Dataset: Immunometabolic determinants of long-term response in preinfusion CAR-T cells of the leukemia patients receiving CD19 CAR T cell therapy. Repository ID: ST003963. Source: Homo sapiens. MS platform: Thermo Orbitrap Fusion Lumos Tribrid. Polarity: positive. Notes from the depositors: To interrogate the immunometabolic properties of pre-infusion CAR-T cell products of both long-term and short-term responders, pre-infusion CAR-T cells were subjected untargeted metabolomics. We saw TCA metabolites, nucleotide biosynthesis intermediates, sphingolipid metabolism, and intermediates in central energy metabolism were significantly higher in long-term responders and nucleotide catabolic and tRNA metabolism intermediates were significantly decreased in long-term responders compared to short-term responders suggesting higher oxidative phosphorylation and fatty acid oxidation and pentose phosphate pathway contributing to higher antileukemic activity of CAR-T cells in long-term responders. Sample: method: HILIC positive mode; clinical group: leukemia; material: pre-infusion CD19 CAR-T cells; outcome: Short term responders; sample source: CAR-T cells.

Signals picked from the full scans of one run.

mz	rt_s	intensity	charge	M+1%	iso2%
124.052	550	6.6e5	-	-	-
83.060	550	5.0e5	-	-	-
129.102	550	3.5e5	-	-	-
130.086	550	3.3e5	-	-	-
482.198	550	3.1e5	-	-	-
319.073	550	9.4e4	-	-	-
84.081	551	1.6e5	-	-	-
294.006	551	9.7e4	-	-	-
346.041	551	5.2e5	1	8	-
112.050	551	4.4e5	-	-	-
615.154	552	2.0e5	1	23	-
280.964	552	1.9e5	-	-	-
225.016	552	1.3e5	-	-	-
127.039	552	1.3e5	-	-	-
469.050	552	9.8e4	-	-	-
165.051	552	3.4e5	-	-	-
283.019	552	3.1e5	-	-	-
104.992	553	1.5e5	-	-	-
322.071	554	5.3e5	-	-	-
164.008	554	3.4e5	-	-	-
116.071	554	2.7e5	-	-	-
133.097	554	2.1e5	-	-	-
339.097	554	1.4e5	-	-	-
361.079	554	1.4e5	-	-	-
110.071	554	1.2e5	-	-	-
185.990	554	1.2e5	-	-	-
242.642	554	1.1e5	-	-	-
324.928	555	3.0e5	-	-	-
283.967	555	1.1e5	-	-	-
262.907	555	3.2e5	-	-	-
345.988	555	1.3e5	-	-	-
380.858	555	1.3e5	-	-	-
422.905	555	8.6e4	-	-	-
156.077	556	3.6e5	-	-	-
222.001	556	9.8e4	-	-	-
414.884	556	8.4e4	-	-	-
124.052	557	6.2e5	-	-	-
277.103	557	4.8e5	1	10	-
83.060	558	4.7e5	-	-	-
584.089	558	5.8e5	1	20	-
589.044	558	4.1e5	1	20	-
426.991	558	3.4e5	1	9	-
611.026	558	1.5e5	-	-	-
422.036	559	1.7e5	-	-	-
501.051	559	1.2e5	-	-	-
142.939	559	3.6e5	-	-	-
262.888	559	1.5e5	-	-	-
283.958	559	1.2e5	-	-	-
164.920	559	1.1e5	-	-	-
304.023	559	9.6e4	-	-	-
275.925	559	8.7e4	-	-	-
326.005	560	1.1e5	-	-	-
428.037	560	3.1e5	1	14	-
262.897	560	1.3e5	-	-	-
356.076	561	3.1e5	-	-	-
378.058	561	1.0e5	-	-	-
444.032	561	2.5e5	-	-	-
302.946	561	2.1e5	-	-	-
350.858	561	1.2e5	-	-	-
262.051	562	5.0e5	-	-	-
87.092	563	5.2e5	-	-	-
178.286	563	9.5e4	-	-	-
96.044	564	3.7e5	-	-	-
340.081	564	2.5e5	-	-	-
304.032	564	1.3e5	-	-	-
362.063	564	8.5e4	-	-	-
291.130	565	2.0e5	-	-	-
298.053	566	1.0e5	-	-	-
501.059	566	9.1e4	-	-	-
206.055	567	5.7e5	-	-	-
399.145	567	2.6e5	1	22	-
326.014	567	1.4e5	-	-	-
178.284	567	1.1e5	-	-	-
87.092	568	4.9e5	-	-	-
238.953	568	1.3e5	-	-	-
293.908	569	3.4e5	-	-	-
295.903	569	1.4e5	-	-	-
430.862	569	1.2e5	-	-	-
372.840	569	9.0e4	-	-	-
346.910	570	9.5e4	-	-	-
87.092	571	5.0e5	-	-	-
240.925	571	9.5e4	-	-	-
606.085	571	1.0e5	-	-	-
444.032	572	1.7e5	-	-	-
382.866	572	1.2e5	-	-	-
123.055	573	6.3e5	-	-	-
332.885	573	2.0e5	-	-	-
640.045	573	1.1e5	-	-	-
452.844	573	1.1e5	-	-	-
126.136	576	4.4e5	-	-	-
427.095	576	1.3e5	-	-	-
262.907	577	3.9e5	-	-	-
354.867	577	1.9e5	-	-	-
87.092	578	5.3e5	-	-	-
405.010	578	2.3e5	-	-	-
127.087	578	3.6e5	-	-	-
142.948	579	7.5e5	-	-	-
275.935	579	4.4e5	-	-	-
236.957	579	3.5e5	-	-	-
256.890	579	1.1e5	-	-	-
164.930	579	9.8e4	-	-	-
218.984	579	3.9e5	-	-	-
237.979	579	2.0e5	-	-	-
195.968	579	1.4e5	-	-	-
241.023	579	9.8e4	-	-	-
123.055	580	6.7e5	-	-	-
154.044	580	1.8e5	-	-	-
177.958	580	1.4e5	-	-	-
218.934	580	8.6e4	-	-	-
394.087	580	1.3e5	-	-	-
436.866	581	1.3e5	-	-	-
124.052	581	8.0e5	-	-	-
96.044	581	3.8e5	-	-	-
127.087	581	3.6e5	-	-	-
111.055	581	3.0e5	-	-	-
159.970	581	2.1e5	-	-	-
458.848	581	9.5e4	-	-	-
414.884	582	3.4e5	-	-	-
316.907	582	2.0e5	-	-	-
479.065	583	1.2e5	-	-	-
87.092	583	5.1e5	-	-	-
357.934	583	4.5e5	-	-	-
281.939	583	3.9e5	-	-	-
277.968	583	3.3e5	-	-	-
334.918	583	1.5e5	-	-	-
221.017	583	1.0e5	-	-	-
202.957	583	9.4e4	-	-	-
300.984	584	2.6e5	-	-	-
205.004	584	2.1e5	-	-	-
179.991	584	2.0e5	-	-	-
324.015	584	1.4e5	-	-	-
383.975	584	9.3e4	-	-	-
243.983	585	3.5e5	-	-	-
167.055	585	2.1e5	-	-	-
324.000	585	8.7e4	-	-	-
138.027	585	2.7e5	-	-	-
247.004	585	2.0e5	-	-	-
263.028	585	1.1e5	-	-	-
206.027	585	8.8e4	-	-	-
83.060	586	4.5e5	-	-	-
279.050	586	1.2e5	-	-	-
183.062	586	7.4e5	1	11	15
160.045	586	2.9e5	-	-	-
319.969	586	1.9e5	-	-	-
477.880	586	1.3e5	-	-	-
275.025	586	9.0e4	-	-	-
161.980	586	8.9e4	-	-	-
266.036	587	9.2e5	1	27	28
307.063	587	8.1e5	1	27	31
284.047	587	6.6e5	1	24	29
345.018	587	4.3e5	1	34	30
303.992	587	3.4e5	1	29	31
322.003	587	3.3e5	1	32	-
240.012	587	3.2e5	-	-	-
382.974	587	2.9e5	-	-	-
307.013	587	2.1e5	1	34	27
220.967	587	1.8e5	-	-	-
341.948	587	1.5e5	1	28	31
344.968	587	1.3e5	-	-	-
300.024	587	1.1e5	-	-	-
325.023	587	9.0e4	-	-	-
337.942	587	9.0e4	-	-	-
384.972	587	8.8e4	-	-	-
397.914	587	8.6e4	-	-	-
143.036	587	4.4e5	1	12	-
202.056	587	4.1e5	-	-	-
282.014	587	4.1e5	-	-	-
299.987	587	3.4e5	-	-	-
125.025	587	2.9e5	-	-	-
123.040	587	2.4e5	-	-	-
359.958	587	1.8e5	1	27	-
382.924	587	8.4e4	-	-	-
420.930	588	2.2e5	1	37	36
301.983	588	1.9e5	-	-	-
267.048	588	1.9e5	-	-	-
74.096	589	8.1e5	-	-	-
137.071	589	1.2e5	-	-	-
82.537	589	8.9e4	-	-	-
165.001	590	2.1e5	-	-	-
202.000	590	1.5e5	-	-	-
74.096	590	7.8e5	-	-	-
123.055	591	7.1e5	-	-	-
165.060	591	8.7e4	-	-	-
87.092	592	5.8e5	-	-	-
111.055	592	2.8e5	-	-	-
74.096	594	7.9e5	-	-	-
379.916	594	2.7e5	-	-	-
282.988	594	1.4e5	-	-	-
322.916	594	1.2e5	-	-	-
284.960	594	8.6e4	-	-	-
338.889	596	1.2e5	-	-	-
360.871	597	1.0e5	-	-	-
196.004	598	1.1e5	-	-	-
200.005	600	1.8e5	-	-	-
141.983	600	1.6e5	-	-	-
137.071	600	1.1e5	-	-	-
74.096	601	7.7e5	1	5	-
127.087	602	3.6e5	-	-	-
111.055	602	2.7e5	-	-	-
96.044	603	3.9e5	-	-	-
